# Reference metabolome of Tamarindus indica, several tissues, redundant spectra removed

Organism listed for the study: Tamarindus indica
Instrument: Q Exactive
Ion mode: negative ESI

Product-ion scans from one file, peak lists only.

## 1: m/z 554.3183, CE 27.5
mz,intensity
61.9883,100
69.3070,2

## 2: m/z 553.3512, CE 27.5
mz,intensity
55.9516,33
61.9882,100
105.0310,36
257.7694,34
266.9318,38

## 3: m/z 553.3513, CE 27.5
mz,intensity
52.0581,4
61.9883,100
109.9791,5
245.1441,4
255.2325,14
256.2367,13
257.2383,9
553.3488,7

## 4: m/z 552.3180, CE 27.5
mz,intensity
61.9883,100

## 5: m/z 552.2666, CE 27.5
mz,intensity
59.0138,2
61.9883,100
71.0139,1

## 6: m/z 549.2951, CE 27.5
mz,intensity
59.0137,1
71.0133,1
78.9590,10
79.9575,3
96.9601,100
96.9693,18
116.9286,4

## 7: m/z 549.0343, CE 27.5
mz,intensity
59.0138,3
61.9882,1
71.0138,2
85.0294,1
89.0245,1
99.9258,10
101.0243,1
113.0246,1
116.9286,100
117.9286,3
311.0553,1

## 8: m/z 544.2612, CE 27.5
mz,intensity
61.9883,100

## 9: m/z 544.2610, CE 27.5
mz,intensity
59.0138,1
61.9883,100
197.1185,2
253.0946,1
309.2068,1

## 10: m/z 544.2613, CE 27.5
mz,intensity
59.0138,2
61.9883,100
197.1187,2
253.0938,1
309.2081,2

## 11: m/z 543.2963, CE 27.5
mz,intensity
59.0138,100

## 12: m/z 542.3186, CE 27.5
mz,intensity
59.0139,2
61.9883,100
